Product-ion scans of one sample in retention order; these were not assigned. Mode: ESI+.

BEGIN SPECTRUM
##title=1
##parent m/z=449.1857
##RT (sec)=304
#m/z (Th)	rel. int.
125.0994	66
139.1142	67
189.1172	55
203.1318	60
227.1322	63
241.1479	70
245.1425	71
259.1591	56
333.1002	293
449.1867	999
END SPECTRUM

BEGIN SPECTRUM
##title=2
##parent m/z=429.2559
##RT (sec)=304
#m/z (Th)	rel. int.
105.0360	223
125.1005	157
133.1031	121
139.1158	142
149.0628	999
150.0665	151
151.1169	109
155.1077	96
163.0800	141
189.1188	116
END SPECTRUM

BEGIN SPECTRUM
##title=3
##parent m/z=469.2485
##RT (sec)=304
#m/z (Th)	rel. int.
109.1038	103
125.0984	134
225.1124	95
233.0848	266
261.1140	999
262.1166	119
281.1445	134
466.2571	175
467.2346	296
469.2495	699
END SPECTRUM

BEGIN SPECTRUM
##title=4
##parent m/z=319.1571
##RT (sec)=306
#m/z (Th)	rel. int.
105.0355	72
107.0849	49
123.0818	47
131.0881	50
149.0634	72
150.0659	54
151.0672	39
197.1189	187
215.0280	59
319.1587	999
END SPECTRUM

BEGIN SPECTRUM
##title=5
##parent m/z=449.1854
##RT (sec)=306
#m/z (Th)	rel. int.
105.0719	53
133.0674	819
134.0713	81
189.1160	48
229.0715	142
245.1439	58
333.1010	99
447.2461	80
447.2716	71
449.1862	999
END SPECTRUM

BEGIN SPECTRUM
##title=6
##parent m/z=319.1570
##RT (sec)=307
#m/z (Th)	rel. int.
91.0539	60
105.0359	85
117.0720	47
149.0631	70
150.0651	93
151.0637	48
197.1177	247
215.0292	102
263.0860	62
319.1569	999
END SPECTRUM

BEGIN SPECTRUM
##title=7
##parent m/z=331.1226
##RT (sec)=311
#m/z (Th)	rel. int.
95.0872	31
105.0358	270
111.0816	22
113.0623	85
121.0304	399
137.0963	25
149.0621	999
150.0655	99
165.0568	413
166.0634	30
END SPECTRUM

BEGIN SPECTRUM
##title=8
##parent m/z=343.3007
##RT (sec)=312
#m/z (Th)	rel. int.
105.0354	111
163.0783	100
183.1782	72
240.2362	999
241.2395	170
END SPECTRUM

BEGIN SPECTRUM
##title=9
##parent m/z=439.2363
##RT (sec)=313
#m/z (Th)	rel. int.
105.0325	75
107.0875	81
149.0625	167
151.1142	86
215.0265	78
233.0852	137
249.1492	98
436.2800	669
437.2556	380
439.2376	999
END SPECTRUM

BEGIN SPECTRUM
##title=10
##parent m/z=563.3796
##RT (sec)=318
#m/z (Th)	rel. int.
125.0984	28
189.1150	19
227.1313	76
261.1086	28
323.1889	24
373.1925	23
397.2267	18
415.2367	26
561.3477	87
563.3812	999
END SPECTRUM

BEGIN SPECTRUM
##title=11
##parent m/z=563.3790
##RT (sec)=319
#m/z (Th)	rel. int.
125.0967	31
189.1142	39
213.1146	28
227.1305	102
245.1421	25
261.1107	45
323.1879	35
415.2350	28
561.3459	144
563.3795	999
END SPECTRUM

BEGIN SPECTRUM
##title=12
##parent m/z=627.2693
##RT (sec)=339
#m/z (Th)	rel. int.
213.1127	200
227.1281	424
263.0814	211
401.1476	130
439.1643	440
453.1765	284
457.1760	433
471.1895	137
624.0346	216
627.2676	999
END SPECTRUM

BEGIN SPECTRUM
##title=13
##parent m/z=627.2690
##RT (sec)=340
#m/z (Th)	rel. int.
213.1114	245
227.1282	512
439.1615	380
440.1672	221
453.1833	222
457.1728	409
624.0342	631
624.3104	897
625.3185	506
627.2679	999
END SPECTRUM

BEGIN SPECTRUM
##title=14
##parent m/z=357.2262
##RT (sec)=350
#m/z (Th)	rel. int.
83.0872	50
97.1027	48
105.0338	557
121.0284	999
122.0312	58
125.0954	57
163.0754	745
179.0696	692
180.0744	77
355.2831	60
END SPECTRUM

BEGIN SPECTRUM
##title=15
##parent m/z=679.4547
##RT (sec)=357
#m/z (Th)	rel. int.
335.2165	25
337.1024	96
363.1169	32
365.1334	181
365.2287	37
366.1389	50
367.2043	57
677.3829	22
677.4282	23
679.4554	999
END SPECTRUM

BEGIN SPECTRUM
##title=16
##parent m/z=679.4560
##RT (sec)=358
#m/z (Th)	rel. int.
335.2173	55
337.1021	124
338.1043	29
365.1339	280
365.1936	37
365.2291	77
366.1371	50
367.2080	96
677.4340	33
679.4570	999
END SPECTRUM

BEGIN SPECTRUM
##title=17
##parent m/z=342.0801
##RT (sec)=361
#m/z (Th)	rel. int.
105.0333	999
106.0369	73
149.0590	617
150.9832	201
163.0748	60
168.9943	91
195.0088	92
212.9835	175
238.9989	199
283.0245	202
END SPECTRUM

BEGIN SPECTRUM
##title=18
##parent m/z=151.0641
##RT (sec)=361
#m/z (Th)	rel. int.
77.0390	270
78.0424	31
95.0491	319
96.0523	37
105.0346	999
106.0378	157
149.0590	178
END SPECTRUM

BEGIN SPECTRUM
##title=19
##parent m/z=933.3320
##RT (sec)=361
#m/z (Th)	rel. int.
469.0435	79
619.2195	999
620.2229	352
621.2216	110
622.2233	22
637.2294	104
638.2334	34
END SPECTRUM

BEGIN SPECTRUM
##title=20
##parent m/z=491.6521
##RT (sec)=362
#m/z (Th)	rel. int.
105.0332	402
149.0591	599
215.0215	103
285.0623	87
334.0941	999
335.0970	122
371.0780	127
389.0878	89
475.1029	306
476.1064	78
END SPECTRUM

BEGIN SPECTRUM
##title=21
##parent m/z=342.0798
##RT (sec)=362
#m/z (Th)	rel. int.
105.0331	999
106.0369	78
149.0589	687
150.9830	197
168.9938	82
195.0094	123
212.9833	180
230.9939	68
238.9986	195
283.0242	205
END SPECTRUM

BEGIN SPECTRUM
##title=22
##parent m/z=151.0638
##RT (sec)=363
#m/z (Th)	rel. int.
77.0388	285
78.0422	29
95.0489	338
96.0524	35
105.0347	999
106.0378	155
149.0589	171
END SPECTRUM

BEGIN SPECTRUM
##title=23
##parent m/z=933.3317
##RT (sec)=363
#m/z (Th)	rel. int.
469.0433	85
619.2189	999
620.2221	349
621.2204	110
622.2221	23
637.2281	100
638.2310	32
END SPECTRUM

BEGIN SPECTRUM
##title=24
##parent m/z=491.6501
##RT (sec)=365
#m/z (Th)	rel. int.
105.0329	393
149.0587	605
215.0206	108
285.0620	89
334.0932	999
335.0965	104
371.0768	112
389.0867	86
475.1014	278
476.1045	85
END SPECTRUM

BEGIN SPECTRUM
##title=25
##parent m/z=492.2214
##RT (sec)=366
#m/z (Th)	rel. int.
105.0329	395
149.0585	634
215.0208	106
285.0616	94
334.0932	999
335.0955	101
371.0763	122
389.0867	95
475.1014	272
476.1039	79
END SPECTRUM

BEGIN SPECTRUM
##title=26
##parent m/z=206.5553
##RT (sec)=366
#m/z (Th)	rel. int.
77.0385	90
95.0488	181
105.0333	999
106.0384	103
149.9856	42
150.9830	257
160.9906	116
168.9927	100
179.0006	259
197.0102	467
END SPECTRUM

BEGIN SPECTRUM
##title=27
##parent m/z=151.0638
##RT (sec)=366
#m/z (Th)	rel. int.
77.0387	277
78.0413	30
95.0489	351
96.0520	41
105.0342	999
106.0377	171
149.0589	172
END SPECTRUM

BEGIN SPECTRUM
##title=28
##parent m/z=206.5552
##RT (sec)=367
#m/z (Th)	rel. int.
77.0379	99
95.0486	287
105.0337	999
117.0004	48
132.9734	46
150.9817	325
160.9886	180
168.9935	144
179.0010	405
197.0107	824
END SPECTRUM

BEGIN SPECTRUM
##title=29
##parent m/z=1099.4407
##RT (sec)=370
#m/z (Th)	rel. int.
357.2171	12
417.2376	12
477.2552	14
537.2732	11
979.3997	34
980.4023	18
1039.4200	153
1040.4225	76
1041.4246	31
1099.4402	999
END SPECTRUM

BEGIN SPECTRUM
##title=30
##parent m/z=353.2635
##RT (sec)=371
#m/z (Th)	rel. int.
93.0681	240
105.0340	234
107.0841	150
109.1004	173
121.1010	152
135.1146	171
149.0586	192
149.1317	139
233.0757	999
261.2204	227
END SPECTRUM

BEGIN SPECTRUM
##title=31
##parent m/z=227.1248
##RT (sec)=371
#m/z (Th)	rel. int.
95.0489	186
105.0328	999
106.0361	120
121.0287	361
150.9840	272
163.0295	122
168.9928	273
179.0012	213
197.0100	410
215.0199	531
END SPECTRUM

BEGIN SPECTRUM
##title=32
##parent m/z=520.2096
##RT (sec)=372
#m/z (Th)	rel. int.
99.0434	29
105.0325	131
124.9987	26
149.0582	999
150.0612	105
184.0709	744
185.0755	48
193.0830	73
334.0903	26
337.1248	31
END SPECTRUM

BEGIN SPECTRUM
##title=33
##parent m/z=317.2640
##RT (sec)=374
#m/z (Th)	rel. int.
95.0849	30
105.0324	398
106.0363	37
109.1001	27
149.0579	999
150.0612	111
END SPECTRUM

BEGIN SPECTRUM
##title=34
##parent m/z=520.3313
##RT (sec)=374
#m/z (Th)	rel. int.
105.0327	78
124.9974	54
149.0579	523
150.0614	66
163.0738	39
184.0710	999
185.0747	67
193.0842	34
261.1053	33
517.3060	50
END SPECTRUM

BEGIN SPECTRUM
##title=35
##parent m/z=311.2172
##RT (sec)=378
#m/z (Th)	rel. int.
95.0848	38
105.0325	512
107.0829	36
109.1002	46
133.1006	33
149.0580	999
197.0104	32
215.0213	57
249.0620	40
293.2068	195
END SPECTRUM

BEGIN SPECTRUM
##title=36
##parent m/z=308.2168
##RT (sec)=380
#m/z (Th)	rel. int.
105.0320	155
122.0576	114
125.0942	89
164.1048	999
165.1084	116
192.1355	731
193.1393	96
262.2101	79
288.1920	119
290.2062	111
END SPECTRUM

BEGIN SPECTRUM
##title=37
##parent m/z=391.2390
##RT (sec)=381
#m/z (Th)	rel. int.
105.0326	116
119.0481	44
149.0580	159
163.0719	141
178.9954	42
245.0648	43
247.0767	46
285.0553	45
389.2239	93
391.2372	999
END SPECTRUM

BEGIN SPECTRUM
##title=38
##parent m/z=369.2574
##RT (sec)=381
#m/z (Th)	rel. int.
93.0693	257
107.0836	233
133.0988	206
135.1152	272
147.1151	236
151.1107	999
161.1291	247
163.1096	230
179.1404	277
277.2112	476
END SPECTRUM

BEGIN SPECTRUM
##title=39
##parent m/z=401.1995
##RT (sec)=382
#m/z (Th)	rel. int.
105.0312	54
149.0581	73
163.0715	34
215.0177	55
271.0685	73
289.0762	79
345.1383	419
346.1384	65
399.3030	25
401.1981	999
END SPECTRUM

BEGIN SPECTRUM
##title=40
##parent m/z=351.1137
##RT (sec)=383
#m/z (Th)	rel. int.
95.0480	61
105.0324	59
107.0861	60
119.0495	47
149.0578	62
150.9855	48
151.1092	115
215.0195	62
329.1934	55
351.1152	999
END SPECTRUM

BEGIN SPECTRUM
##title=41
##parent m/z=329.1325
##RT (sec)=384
#m/z (Th)	rel. int.
95.0835	34
105.0322	322
106.0353	26
119.0474	221
149.0572	999
150.0603	67
163.0723	302
164.0750	24
END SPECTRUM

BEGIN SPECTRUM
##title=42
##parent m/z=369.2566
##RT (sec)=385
#m/z (Th)	rel. int.
81.0324	238
95.0480	218
107.0839	308
133.0994	211
147.1143	204
151.1091	999
161.1310	275
165.1245	367
249.2178	208
277.2117	597
END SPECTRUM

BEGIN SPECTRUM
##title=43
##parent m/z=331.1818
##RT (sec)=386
#m/z (Th)	rel. int.
105.0320	299
106.0347	22
119.0471	67
149.0572	999
150.0610	110
163.0728	75
331.1842	31
END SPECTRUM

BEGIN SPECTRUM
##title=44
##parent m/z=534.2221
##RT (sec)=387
#m/z (Th)	rel. int.
105.0316	93
113.0579	35
149.0573	999
150.0604	115
193.0825	96
351.1375	36
END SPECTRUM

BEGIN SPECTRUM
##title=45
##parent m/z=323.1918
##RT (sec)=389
#m/z (Th)	rel. int.
109.0030	100
136.9974	999
138.0007	23
155.0079	127
211.0690	33
END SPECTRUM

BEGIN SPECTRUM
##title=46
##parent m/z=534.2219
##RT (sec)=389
#m/z (Th)	rel. int.
105.0323	90
113.0578	24
125.0939	23
149.0571	999
150.0603	107
193.0814	111
227.1234	42
261.1036	23
351.1342	27
531.3506	35
END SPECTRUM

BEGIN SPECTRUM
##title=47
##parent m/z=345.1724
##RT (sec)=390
#m/z (Th)	rel. int.
105.0311	999
106.0342	121
155.0648	54
163.0728	881
164.0776	102
215.0408	57
233.0497	71
289.1143	125
291.0896	69
345.1725	384
END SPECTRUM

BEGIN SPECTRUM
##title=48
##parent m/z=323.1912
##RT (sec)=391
#m/z (Th)	rel. int.
98.9824	88
109.0024	103
110.9817	30
136.9973	999
137.9990	32
138.9760	94
155.0077	136
156.9853	122
211.0691	29
215.0183	43
END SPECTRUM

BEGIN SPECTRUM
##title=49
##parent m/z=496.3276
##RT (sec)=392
#m/z (Th)	rel. int.
86.0943	34
104.1050	236
124.9973	48
149.0568	31
184.0697	999
185.0731	71
261.1035	84
313.2690	30
478.3150	38
496.3273	144
END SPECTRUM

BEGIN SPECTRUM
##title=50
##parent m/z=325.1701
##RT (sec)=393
#m/z (Th)	rel. int.
98.9819	385
105.0311	97
110.9820	270
136.9969	509
138.9760	598
149.0575	66
155.0081	149
156.9866	999
197.0085	69
215.0168	119
END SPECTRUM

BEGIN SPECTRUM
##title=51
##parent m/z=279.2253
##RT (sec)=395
#m/z (Th)	rel. int.
67.0537	242
81.0683	999
93.0680	279
95.0835	934
107.0834	227
109.0985	254
121.0987	138
131.0841	140
135.1124	128
215.0181	252
END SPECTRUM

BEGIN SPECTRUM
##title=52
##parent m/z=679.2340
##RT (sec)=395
#m/z (Th)	rel. int.
335.1817	63
337.0967	999
337.1913	21
338.1006	192
339.1014	26
353.1912	68
365.1273	637
366.1311	136
659.3093	46
677.3200	41
END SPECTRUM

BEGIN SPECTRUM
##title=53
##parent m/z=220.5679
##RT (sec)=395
#m/z (Th)	rel. int.
77.0378	110
95.0474	199
105.0320	897
106.0352	84
150.9807	571
160.9875	266
168.9901	315
178.9970	340
197.0077	562
215.0174	999
END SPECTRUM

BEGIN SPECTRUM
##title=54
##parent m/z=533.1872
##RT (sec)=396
#m/z (Th)	rel. int.
105.0313	902
163.0716	729
197.0076	80
215.0172	109
362.1187	746
363.1214	93
399.1018	101
503.1248	999
504.1281	294
521.1345	108
END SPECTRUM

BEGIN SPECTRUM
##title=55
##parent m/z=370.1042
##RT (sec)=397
#m/z (Th)	rel. int.
95.0466	37
105.0314	999
106.0347	85
150.9803	63
163.0718	403
168.9900	32
209.0216	116
212.9790	46
234.9997	38
253.0086	138
END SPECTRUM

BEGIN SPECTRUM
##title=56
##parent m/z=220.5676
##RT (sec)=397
#m/z (Th)	rel. int.
77.0375	113
95.0479	283
105.0320	999
150.9803	765
160.9868	192
168.9905	406
178.9972	371
197.0076	662
215.0175	869
216.0217	116
END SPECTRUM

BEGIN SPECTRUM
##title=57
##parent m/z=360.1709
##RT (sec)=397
#m/z (Th)	rel. int.
105.0314	999
106.0345	53
163.0718	919
164.0750	75
178.9980	40
197.0074	67
215.0181	102
END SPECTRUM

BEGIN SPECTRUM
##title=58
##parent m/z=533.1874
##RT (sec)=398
#m/z (Th)	rel. int.
105.0314	916
125.0948	139
163.0717	696
213.1059	170
227.1233	172
362.1194	635
503.1230	999
504.1287	272
531.3021	172
531.3502	289
END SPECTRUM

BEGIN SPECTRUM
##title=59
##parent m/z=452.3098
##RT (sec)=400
#m/z (Th)	rel. int.
89.0577	184
111.0410	157
145.1194	322
155.0667	999
157.0823	273
163.1292	433
173.0779	168
217.1017	236
255.1519	134
317.1875	227
END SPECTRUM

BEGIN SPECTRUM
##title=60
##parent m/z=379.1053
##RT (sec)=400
#m/z (Th)	rel. int.
105.0309	704
106.0347	49
163.0717	999
164.0747	113
237.1202	24
245.0642	20
379.1099	28
END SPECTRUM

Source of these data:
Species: Homo sapiens
MS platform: maXis
Study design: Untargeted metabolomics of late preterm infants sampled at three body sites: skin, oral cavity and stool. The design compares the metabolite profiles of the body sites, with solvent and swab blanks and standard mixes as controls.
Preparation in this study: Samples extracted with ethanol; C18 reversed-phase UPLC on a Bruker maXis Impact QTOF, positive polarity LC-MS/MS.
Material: oral cavity swab
Clinical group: healthy late preterm infant
Method: C18 RP-UPLC maXis Impact positive mode
Tags: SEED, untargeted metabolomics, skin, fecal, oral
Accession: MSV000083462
